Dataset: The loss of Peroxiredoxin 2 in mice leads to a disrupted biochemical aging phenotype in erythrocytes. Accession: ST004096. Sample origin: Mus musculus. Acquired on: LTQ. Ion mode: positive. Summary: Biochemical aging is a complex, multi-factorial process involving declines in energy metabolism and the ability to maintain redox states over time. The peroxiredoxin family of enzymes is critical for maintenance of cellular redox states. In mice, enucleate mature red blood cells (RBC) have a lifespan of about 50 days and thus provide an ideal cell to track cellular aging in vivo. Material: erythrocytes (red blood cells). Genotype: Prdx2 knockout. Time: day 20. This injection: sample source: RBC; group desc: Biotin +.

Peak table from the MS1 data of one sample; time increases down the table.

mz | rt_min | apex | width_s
580.4 | 5.53 | 2.5e4 | 5
600.4 | 5.53 | 2.4e4 | 4
637.4 | 5.53 | 2.4e4 | 5
462.3 | 5.53 | 2.4e4 | 8
689.5 | 5.53 | 2.2e4 | 4
696.1 | 5.53 | 2.0e4 | 3
686.3 | 5.53 | 2.0e4 | 3
670.8 | 5.53 | 2.0e4 | 3
639.3 | 5.53 | 1.9e4 | 6
890.6 | 5.53 | 1.7e4 | 3
742.0 | 5.53 | 1.6e4 | 2
669.4 | 5.53 | 1.5e4 | 2
873.4 | 5.53 | 1.4e4 | 4
155.1 | 5.53 | 1.0e4 | 11
250.2 | 5.53 | 9.4e3 | 5
337.2 | 5.54 | 5.2e4 | 3
754.5 | 5.54 | 5.2e4 | 2
333.2 | 5.54 | 4.6e4 | 3
594.3 | 5.54 | 4.3e4 | 3
467.3 | 5.54 | 4.1e4 | 3
846.6 | 5.54 | 3.6e4 | 3
862.6 | 5.54 | 3.4e4 | 3
608.3 | 5.54 | 3.3e4 | 2
612.2 | 5.54 | 3.1e4 | 3
561.3 | 5.54 | 2.2e4 | 8
358.3 | 5.54 | 2.1e4 | 12
630.5 | 5.54 | 2.1e4 | 4
886.5 | 5.54 | 2.0e4 | 4
882.8 | 5.54 | 1.9e4 | 3
488.4 | 5.54 | 1.7e4 | 3
232.1 | 5.54 | 1.7e4 | 6
853.0 | 5.54 | 1.5e4 | 4
565.4 | 5.54 | 1.4e4 | 6
538.4 | 5.54 | 1.2e4 | 2
788.9 | 5.54 | 8.9e3 | 4
680.0 | 5.55 | 5.6e4 | 4
752.3 | 5.55 | 5.2e4 | 6
746.5 | 5.55 | 4.9e4 | 7
663.3 | 5.55 | 4.9e4 | 4
809.7 | 5.55 | 4.8e4 | 7
664.3 | 5.55 | 4.7e4 | 2
378.4 | 5.55 | 4.5e4 | 2
335.1 | 5.55 | 4.4e4 | 2
824.5 | 5.55 | 4.2e4 | 3
680.5 | 5.55 | 4.0e4 | 9
848.5 | 5.55 | 3.9e4 | 2
764.4 | 5.55 | 3.5e4 | 2
556.4 | 5.55 | 3.2e4 | 2
687.6 | 5.55 | 3.2e4 | 4
616.5 | 5.55 | 2.9e4 | 2
765.6 | 5.55 | 2.8e4 | 2
623.2 | 5.55 | 2.6e4 | 5
900.3 | 5.55 | 2.5e4 | 2
728.3 | 5.55 | 2.5e4 | 3
676.6 | 5.55 | 2.3e4 | 3
644.4 | 5.55 | 2.2e4 | 7
562.2 | 5.55 | 2.2e4 | 8
513.3 | 5.55 | 2.2e4 | 5
558.4 | 5.55 | 2.0e4 | 4
750.2 | 5.55 | 1.8e4 | 4
685.5 | 5.55 | 1.5e4 | 2
473.4 | 5.55 | 4.8e4 | 2
878.5 | 5.55 | 4.7e4 | 3
772.0 | 5.55 | 4.5e4 | 2
879.4 | 5.55 | 4.0e4 | 3
884.2 | 5.55 | 3.6e4 | 2
781.4 | 5.55 | 3.6e4 | 2
855.8 | 5.55 | 3.5e4 | 2
644.6 | 5.55 | 2.6e4 | 3
326.5 | 5.55 | 2.2e4 | 6
241.2 | 5.55 | 2.2e4 | 5
312.3 | 5.55 | 2.2e4 | 10
605.3 | 5.55 | 2.1e4 | 5
906.3 | 5.55 | 2.1e4 | 4
287.2 | 5.55 | 1.8e4 | 5
711.5 | 5.55 | 1.6e4 | 2
259.3 | 5.55 | 1.5e4 | 4
189.2 | 5.55 | 1.4e4 | 7
265.2 | 5.55 | 1.2e4 | 7
339.3 | 5.56 | 3.5e4 | 2
381.2 | 5.56 | 3.4e4 | 3
387.5 | 5.56 | 2.5e4 | 2
533.4 | 5.56 | 1.7e4 | 6
876.5 | 5.56 | 1.5e4 | 2
657.8 | 5.56 | 1.4e4 | 4
620.5 | 5.56 | 1.3e4 | 6
713.2 | 5.56 | 8.2e3 | 3
328.2 | 5.57 | 5.5e4 | 3
380.4 | 5.57 | 5.4e4 | 2
665.5 | 5.57 | 5.0e4 | 3
578.2 | 5.57 | 4.0e4 | 2
868.2 | 5.57 | 2.2e4 | 5
294.2 | 5.57 | 1.4e4 | 7
740.5 | 5.57 | 1.3e4 | 3
222.2 | 5.57 | 1.2e4 | 8
870.6 | 5.57 | 3.3e4 | 5
863.6 | 5.57 | 2.2e4 | 3
606.4 | 5.57 | 2.0e4 | 6
624.1 | 5.57 | 1.7e4 | 8
334.4 | 5.57 | 1.5e4 | 3
738.3 | 5.57 | 9.1e3 | 4
636.4 | 5.58 | 4.6e4 | 2
506.2 | 5.58 | 3.1e4 | 3
872.5 | 5.58 | 2.2e4 | 9
437.2 | 5.58 | 1.8e4 | 4
871.6 | 5.58 | 1.6e4 | 3
509.1 | 5.58 | 9.6e3 | 3
148.2 | 5.58 | 9.1e3 | 5
666.4 | 5.59 | 4.2e4 | 2
688.6 | 5.59 | 4.0e4 | 6
805.4 | 5.59 | 3.2e4 | 3
351.3 | 5.59 | 2.7e4 | 4
451.3 | 5.59 | 1.9e4 | 3
667.7 | 5.59 | 1.8e4 | 3
722.4 | 5.59 | 1.7e4 | 2
163.2 | 5.59 | 1.6e4 | 12
170.1 | 5.59 | 1.3e4 | 11
705.4 | 5.59 | 2.7e4 | 4
788.4 | 5.59 | 1.6e4 | 3
495.3 | 5.59 | 1.4e4 | 6
218.1 | 5.59 | 1.3e4 | 4
516.4 | 5.59 | 8.1e3 | 3
556.2 | 5.60 | 4.7e4 | 2
704.4 | 5.60 | 3.7e4 | 2
826.5 | 5.60 | 2.8e4 | 7
452.2 | 5.60 | 2.2e4 | 5
699.4 | 5.60 | 2.1e4 | 4
904.2 | 5.60 | 2.0e4 | 4
178.2 | 5.60 | 1.8e4 | 5
160.4 | 5.60 | 1.7e4 | 2
677.5 | 5.60 | 1.4e4 | 3
177.1 | 5.60 | 1.3e4 | 5
640.4 | 5.60 | 1.2e4 | 4
179.3 | 5.60 | 1.2e4 | 6
248.1 | 5.60 | 1.1e4 | 4
237.3 | 5.60 | 1.1e4 | 3
289.2 | 5.60 | 1.0e4 | 2
910.9 | 5.60 | 8.2e3 | 2
478.1 | 5.61 | 5.4e4 | 7
681.0 | 5.61 | 4.9e4 | 2
494.3 | 5.61 | 2.3e4 | 4
646.7 | 5.61 | 2.1e4 | 3
693.6 | 5.61 | 2.1e4 | 5
673.5 | 5.61 | 1.6e4 | 6
621.5 | 5.61 | 1.5e4 | 3
903.6 | 5.61 | 1.5e4 | 3
874.5 | 5.61 | 1.3e4 | 3
191.2 | 5.61 | 1.2e4 | 4
104.2 | 5.61 | 1.0e4 | 3
221.2 | 5.61 | 6.9e3 | 3
808.6 | 5.61 | 4.5e4 | 2
133.0 | 5.61 | 3.2e4 | 2
409.5 | 5.61 | 2.6e4 | 5
446.5 | 5.61 | 1.6e4 | 3
804.5 | 5.61 | 1.5e4 | 3
158.2 | 5.61 | 1.2e4 | 9
276.1 | 5.61 | 1.1e4 | 4
718.3 | 5.61 | 1.1e4 | 3
667.1 | 5.61 | 8.3e3 | 2
726.1 | 5.62 | 5.0e4 | 2
683.0 | 5.62 | 3.2e4 | 3
492.1 | 5.62 | 2.9e4 | 2
759.7 | 5.62 | 1.6e4 | 3
483.4 | 5.62 | 1.5e4 | 4
212.1 | 5.62 | 1.5e4 | 4
509.6 | 5.62 | 1.5e4 | 6
712.1 | 5.62 | 1.3e4 | 4
662.3 | 5.62 | 1.2e4 | 3
890.3 | 5.63 | 2.6e4 | 3
542.3 | 5.63 | 2.1e4 | 2
570.3 | 5.63 | 1.9e4 | 3
538.3 | 5.63 | 1.4e4 | 6
543.3 | 5.63 | 1.3e4 | 3
537.4 | 5.63 | 1.0e4 | 2
728.0 | 5.63 | 7.5e3 | 2
539.5 | 5.64 | 4.2e4 | 2
503.3 | 5.64 | 3.8e4 | 2
512.1 | 5.64 | 3.4e4 | 2
477.3 | 5.64 | 3.2e4 | 3
789.6 | 5.64 | 2.7e4 | 4
387.2 | 5.64 | 2.2e4 | 6
548.5 | 5.64 | 1.9e4 | 3
374.4 | 5.64 | 1.8e4 | 4
257.3 | 5.64 | 1.7e4 | 4
507.4 | 5.64 | 1.7e4 | 5
143.2 | 5.64 | 1.1e4 | 7
723.9 | 5.65 | 4.3e4 | 2
567.9 | 5.65 | 4.1e4 | 2
541.4 | 5.65 | 2.7e4 | 3
725.5 | 5.65 | 1.5e4 | 4
702.1 | 5.65 | 1.4e4 | 4
849.5 | 5.65 | 1.2e4 | 6
529.3 | 5.65 | 1.2e4 | 6
366.3 | 5.65 | 1.1e4 | 3
875.4 | 5.65 | 1.1e4 | 3
914.1 | 5.65 | 9.7e3 | 2
615.4 | 5.65 | 8.7e3 | 4
844.7 | 5.65 | 8.6e3 | 5
256.3 | 5.65 | 3.2e4 | 4
489.4 | 5.65 | 3.0e4 | 6
